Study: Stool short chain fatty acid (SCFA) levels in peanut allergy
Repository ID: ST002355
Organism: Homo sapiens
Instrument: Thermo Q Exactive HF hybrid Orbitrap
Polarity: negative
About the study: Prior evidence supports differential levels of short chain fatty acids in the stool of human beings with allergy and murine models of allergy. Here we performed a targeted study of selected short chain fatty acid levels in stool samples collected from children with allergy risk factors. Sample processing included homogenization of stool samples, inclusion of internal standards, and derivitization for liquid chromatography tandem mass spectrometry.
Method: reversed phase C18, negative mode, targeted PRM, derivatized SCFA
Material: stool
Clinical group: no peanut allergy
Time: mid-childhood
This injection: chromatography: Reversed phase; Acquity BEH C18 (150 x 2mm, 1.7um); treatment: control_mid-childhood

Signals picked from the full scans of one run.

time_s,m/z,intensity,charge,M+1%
473,221.9028,1.1e4,-,-
473,286.0797,1.0e4,-,-
473,223.9021,1.0e4,-,-
473,296.8907,7.3e3,-,-
473,308.9076,5.3e3,-,-
473,210.9299,5.2e3,-,-
474,207.8366,2.1e4,-,-
474,416.8475,7.1e3,-,-
474,343.8942,5.8e3,-,-
474,151.0393,6.9e3,-,-
474,196.9436,6.2e3,-,-
474,199.0021,5.7e3,-,-
474,199.8993,1.1e4,-,-
474,283.0608,6.7e3,-,-
474,354.8964,6.0e3,-,-
474,410.8132,5.9e3,-,-
475,310.0799,1.5e4,-,-
475,181.9264,5.6e3,-,-
475,223.0951,1.0e4,-,-
475,482.8783,5.8e3,-,-
475,355.8938,5.7e3,-,-
475,360.9749,5.3e3,-,-
476,237.9248,8.8e3,-,-
476,345.8648,5.6e3,-,-
476,162.9819,5.1e3,-,-
476,235.9910,1.5e4,-,-
476,181.0163,1.0e4,-,-
476,415.8673,8.8e3,-,-
476,242.0339,8.7e3,-,-
476,169.0500,6.4e3,-,-
476,206.0069,6.4e3,-,-
476,267.8871,5.8e3,-,-
476,421.8432,5.8e3,-,-
476,227.9668,5.7e3,-,-
476,310.8582,5.4e3,-,-
476,210.9288,5.2e3,-,-
476,174.9970,2.2e4,-,-
476,173.9958,1.7e4,-,-
476,168.9056,6.5e3,-,-
476,243.0114,6.1e3,-,-
476,286.0838,2.1e4,-,-
476,277.0470,1.8e4,-,-
476,288.9150,5.3e3,-,-
476,259.9197,5.3e3,-,-
476,252.0127,5.1e3,-,-
477,223.0916,1.4e4,-,-
477,184.0246,1.3e4,-,-
477,332.0894,6.8e3,-,-
477,175.9927,6.2e3,-,-
477,174.9152,2.1e4,-,-
477,220.0727,1.8e4,-,-
477,235.8631,1.3e4,-,-
477,180.9302,1.0e4,-,-
477,266.1150,6.7e3,-,-
477,322.0686,6.2e3,-,-
477,377.8444,5.7e3,-,-
477,349.0797,5.4e3,-,-
477,293.8853,1.9e4,-,-
477,209.8336,9.2e3,-,-
477,199.0585,5.8e3,-,-
478,464.8792,6.5e3,-,-
478,369.9224,5.2e3,-,-
478,354.8976,5.2e3,-,-
478,489.8304,6.9e3,-,-
479,181.0160,1.1e4,-,-
479,418.8466,6.0e3,-,-
479,185.0814,1.6e4,-,-
479,235.9909,1.5e4,-,-
479,322.8873,1.4e4,-,-
480,219.8626,5.4e3,-,-
480,193.0503,6.0e3,-,-
480,163.0394,5.3e3,-,-
480,205.8395,2.2e4,-,-
480,363.0954,1.5e4,-,-
480,323.0792,1.3e4,-,-
480,366.8881,6.9e3,-,-
480,202.9607,6.8e3,-,-
480,183.9127,5.9e3,-,-
480,249.9051,5.4e3,-,-
481,262.9121,2.4e4,-,-
481,360.1209,1.3e4,-,-
481,252.9037,8.9e3,-,-
481,255.9221,7.8e3,-,-
481,323.9098,6.7e3,-,-
481,242.8760,5.9e3,-,-
481,277.8771,1.6e4,-,-
481,322.9048,9.1e3,-,-
481,344.9796,8.6e3,-,-
481,173.9257,7.9e3,-,-
481,152.9247,6.3e3,-,-
482,411.8943,1.6e4,-,-
482,235.8629,1.3e4,-,-
482,198.9223,7.4e3,-,-
482,184.9156,2.0e4,-,-
482,336.0764,1.7e4,-,-
482,209.9351,1.7e4,-,-
483,194.0567,1.8e4,-,-
483,181.9315,2.1e4,-,-
484,325.0041,3.1e4,-,-
484,289.1004,2.7e4,-,-
484,232.9445,2.5e4,-,-
484,160.9754,2.4e4,-,-
484,182.9770,2.4e4,-,-
484,395.0206,2.2e4,-,-
484,225.5725,2.3e4,-,-
486,244.9856,2.3e4,-,-
486,369.9064,1.2e4,-,-
486,334.9119,1.3e4,-,-
486,420.8420,2.2e4,-,-
486,163.9407,1.5e4,-,-
486,240.9289,2.7e4,-,-
486,374.9072,2.3e4,-,-
486,182.9882,1.6e4,-,-
486,201.1130,1.6e4,-,-
486,424.8192,1.2e4,-,-
486,282.9541,1.2e4,-,-
486,166.9073,1.1e4,-,-
486,287.9062,1.0e4,-,-
486,182.8997,9.3e3,-,-
487,247.9239,2.0e4,-,-
487,308.9168,1.4e4,-,-
487,187.9415,1.2e4,-,-
487,237.9245,9.7e3,-,-
487,197.9229,8.6e3,-,-
487,430.8627,8.2e3,-,-
487,183.9126,6.2e3,-,-
487,156.9868,6.1e3,-,-
487,166.9261,2.6e4,-,-
487,451.2321,1.5e4,-,-
487,233.9468,1.4e4,-,-
487,286.9702,1.4e4,-,-
487,252.9970,1.2e4,-,-
487,280.0943,1.1e4,-,-
487,210.9834,1.1e4,-,-
487,273.9240,7.7e3,-,-
487,162.8384,7.5e3,-,-
487,218.9704,7.0e3,-,-
487,323.9009,6.0e3,-,-
487,182.9212,3.2e4,-,-
487,215.8685,3.0e4,-,-
487,188.9328,2.5e4,-,-
487,302.8995,2.0e4,-,-
487,226.9179,1.7e4,-,-
487,232.9317,1.6e4,-,-
487,293.8853,1.6e4,-,-
487,205.8395,1.5e4,-,-
487,264.9349,1.5e4,-,-
487,217.8657,1.5e4,-,-
487,207.8367,1.4e4,-,-
487,294.8856,1.1e4,-,-
487,171.0657,1.1e4,-,-
487,181.9171,1.0e4,-,-
487,294.9851,9.5e3,-,-
487,248.9191,8.9e3,-,-
487,265.8513,8.8e3,-,-
487,160.8413,7.3e3,-,-
487,414.8907,6.9e3,-,-
487,250.1451,1.5e4,-,-
487,325.9937,1.2e4,-,-
487,181.0158,1.2e4,-,-
487,200.9330,8.6e3,-,-
487,288.9370,8.6e3,-,-
487,321.9431,8.3e3,-,-
487,180.8125,7.1e3,-,-
487,207.9840,6.3e3,-,-
488,291.8842,2.6e4,-,-
488,297.9013,2.6e4,-,-
488,174.9967,2.5e4,-,-
488,166.9263,2.4e4,-,-
488,176.8168,1.8e4,-,-
488,196.9464,1.2e4,-,-
488,316.8750,9.9e3,-,-
488,354.9580,7.8e3,-,-
488,343.8942,5.6e3,-,-
488,436.8782,1.5e4,-,-
488,292.1286,1.2e4,-,-
488,255.0643,1.2e4,-,-
488,278.0787,1.0e4,-,-
488,221.9033,9.2e3,-,-
488,274.9607,7.6e3,-,-
488,350.0133,6.2e3,-,-
488,191.9315,1.5e4,-,-
488,199.8994,9.7e3,-,-
489,265.1094,2.4e4,-,-
489,254.9172,1.8e4,-,-
489,228.1255,1.7e4,-,-
489,267.1064,1.1e4,-,-
489,352.9199,1.1e4,-,-
489,151.0393,1.1e4,-,-
489,165.0187,1.1e4,-,-
489,469.9140,7.9e3,-,-
489,164.9987,7.1e3,-,-
489,292.9093,1.5e4,-,-
489,488.8295,1.5e4,-,-
489,337.8896,1.5e4,-,-
489,159.9787,1.4e4,-,-
489,401.9263,1.2e4,-,-
489,290.1077,2.1e4,-,-
489,373.9058,1.3e4,-,-
489,289.1004,3.0e4,-,-
489,436.0226,3.0e4,-,-
489,187.0972,2.2e4,-,-
489,194.0568,1.2e4,-,-
490,174.9141,2.5e4,-,-
490,173.0814,2.4e4,-,-
490,298.9440,2.2e4,-,-
490,420.9073,2.0e4,-,-
490,420.0131,1.7e4,-,-
490,325.9016,1.7e4,-,-
490,355.0659,3.2e4,-,-
490,234.9120,3.0e4,-,-
490,224.4953,1.7e4,-,-
490,359.8717,3.2e4,-,-
490,368.0350,2.8e4,-,-
490,180.9291,1.2e4,-,-
491,427.9890,2.9e4,-,-
491,174.9970,2.7e4,-,-
491,264.0785,2.6e4,-,-
491,323.0848,2.3e4,-,-
491,329.1552,2.2e4,-,-
491,395.0208,2.1e4,-,-
491,325.9938,2.1e4,-,-
491,317.9516,3.1e4,-,-
491,329.0285,3.0e4,-,-
491,361.9986,2.7e4,-,-
493,215.0097,3.2e4,-,-
493,187.9411,2.2e4,-,-
493,168.0296,2.0e4,-,-
493,182.9211,1.9e4,-,-
493,200.9978,1.9e4,-,-
493,259.0628,1.7e4,-,-
493,304.1420,2.4e4,-,-
493,413.8899,2.3e4,-,-
493,159.9786,1.9e4,-,-
493,197.9399,1.8e4,-,-
493,171.0657,1.6e4,-,-
493,166.9261,2.3e4,-,-
493,306.1214,2.2e4,-,-
493,264.9349,2.1e4,-,-
493,250.1452,1.6e4,-,-
493,334.9119,1.5e4,-,-
493,379.9226,1.4e4,-,-
493,197.0757,2.9e4,-,-
493,337.8897,2.4e4,-,-
493,286.9703,1.6e4,-,-
493,235.8631,1.4e4,-,-
493,319.9875,1.2e4,-,-
494,244.9856,2.0e4,-,-
494,228.1887,1.6e4,-,-
494,255.9511,1.5e4,-,-
494,366.0869,1.4e4,-,-
494,367.9072,1.2e4,-,-
494,198.9224,8.6e3,-,-
494,356.9828,2.1e4,-,-
494,320.9773,1.5e4,-,-
494,163.9407,1.3e4,-,-
494,151.0393,1.1e4,-,-
494,194.9883,7.7e3,-,-
494,232.9320,2.2e4,-,-
494,362.8763,2.1e4,-,-
494,176.8167,1.9e4,-,-
494,393.1062,1.5e4,-,-
494,411.8944,1.3e4,-,-
494,325.8628,1.0e4,-,-
494,249.9195,9.6e3,-,-
494,200.9329,9.4e3,-,-
494,164.9987,7.3e3,-,-
494,160.8921,6.0e3,-,-
495,181.0160,1.1e4,-,-
495,318.9795,2.5e4,-,-
495,307.8566,2.3e4,-,-
495,181.9372,5.9e3,-,-
495,250.8844,5.1e3,-,-
495,174.9967,2.2e4,-,-
495,199.8987,1.0e4,-,-
495,207.9844,6.4e3,-,-
495,243.0109,5.6e3,-,-
495,191.9315,1.3e4,-,-
495,151.0118,6.6e3,-,-
495,316.8879,6.6e3,-,-
495,276.9226,6.4e3,-,-
495,326.1882,6.2e3,-,-
495,219.8627,6.1e3,-,-
495,226.8998,6.0e3,-,-
495,343.8942,5.4e3,-,-
495,410.8132,5.3e3,-,-
495,188.9073,5.2e3,-,-
496,322.1605,2.7e4,1,28
496,257.8195,6.0e3,-,-
496,284.9325,5.5e3,-,-
496,456.8624,9.3e3,-,-
496,360.9750,5.8e3,-,-
496,318.9527,5.5e3,-,-
496,189.0529,5.4e3,-,-
496,231.9555,5.3e3,-,-
496,361.8730,2.1e4,-,-
496,174.9143,2.1e4,-,-
496,307.8911,1.6e4,-,-
496,235.8617,1.4e4,-,-
496,180.9298,1.0e4,-,-
496,344.1370,8.4e3,-,-
496,384.8631,5.8e3,-,-
496,242.8771,5.7e3,-,-
496,215.0098,2.6e4,-,-
496,248.9002,1.4e4,-,-
496,273.9238,9.5e3,-,-
496,208.0726,6.8e3,-,-
496,392.8470,5.7e3,-,-
497,166.9261,3.3e4,-,-
497,302.8996,2.2e4,-,-
497,225.1679,1.6e4,-,-
497,321.1924,6.2e3,-,-
497,232.9869,5.9e3,-,-
497,237.9078,5.5e3,-,-
497,240.9111,2.2e4,-,-
497,462.8796,9.9e3,-,-
497,199.8993,1.4e4,-,-
497,370.8873,1.4e4,-,-
497,168.9052,5.5e3,-,-
497,365.1410,5.3e3,-,-
497,193.9318,5.1e3,-,-
498,411.8556,6.8e3,-,-
498,326.8550,6.8e3,-,-
498,322.9048,6.4e3,-,-
498,398.0848,6.2e3,-,-
498,174.9148,2.0e4,-,-
498,180.9298,9.4e3,-,-
498,393.0826,1.6e4,-,-
498,235.8631,1.3e4,-,-
499,228.1606,2.0e4,-,-
499,403.8793,1.2e4,-,-
499,344.1453,8.6e3,-,-
499,248.0679,6.8e3,-,-
499,489.8719,6.3e3,-,-
499,283.9474,6.1e3,-,-
499,299.0269,6.0e3,-,-
499,214.9486,5.1e3,-,-
499,310.1607,7.3e3,-,-
499,280.0944,1.1e4,-,-
499,156.9869,6.3e3,-,-
499,489.8303,5.6e3,-,-
499,324.8593,9.7e3,-,-
499,171.0195,6.3e3,-,-
499,423.8437,5.4e3,-,-
500,174.9968,2.2e4,-,-
500,235.9908,1.5e4,-,-
500,307.1418,8.8e3,-,-
500,286.9127,7.7e3,-,-
500,339.9118,7.1e3,-,-
500,225.9156,6.0e3,-,-
500,226.9276,5.8e3,-,-
500,239.0150,5.8e3,-,-
500,287.9132,5.1e3,-,-
500,154.9180,8.9e3,-,-
500,207.9846,7.5e3,-,-
500,492.8065,5.5e3,-,-
500,189.0529,5.5e3,-,-
500,154.0139,5.3e3,-,-
500,210.9286,5.2e3,-,-
500,309.8706,8.5e3,-,-
501,174.9134,1.6e4,-,-
501,235.8601,1.0e4,-,-
501,224.9134,7.3e3,-,-
501,385.9767,1.3e4,-,-
501,499.0997,6.3e3,-,-
501,226.9180,1.8e4,-,-
501,154.9898,1.6e4,-,-
501,250.8844,6.0e3,-,-
501,392.8472,5.8e3,-,-
502,247.9627,7.0e3,-,-
502,220.9129,6.4e3,-,-
502,177.9517,5.2e3,-,-
502,235.8634,1.2e4,-,-
502,445.2012,1.1e4,-,-
502,192.9324,5.7e3,-,-
503,168.9233,1.6e4,-,-
503,418.8467,5.2e3,-,-
503,241.8827,1.7e4,-,-
503,388.8920,1.1e4,-,-
503,354.1722,8.5e3,-,-
503,182.9455,7.2e3,-,-
503,325.9070,6.6e3,-,-
503,323.9388,6.6e3,-,-
503,256.9374,6.1e3,-,-
503,489.8305,5.6e3,-,-
503,237.9077,5.5e3,-,-
503,237.9562,5.1e3,-,-
503,363.0955,1.4e4,-,-
503,184.9183,1.3e4,-,-
503,368.0871,1.0e4,-,-
503,222.8860,6.0e3,-,-
503,414.0928,5.9e3,-,-
503,384.1860,1.1e4,-,-
503,269.9066,8.4e3,-,-
503,430.1914,6.6e3,-,-
504,315.1919,2.9e4,-,-
504,352.1751,2.3e4,-,-
504,223.9021,9.9e3,-,-
504,363.8893,6.8e3,-,-
504,340.0792,7.8e3,-,-
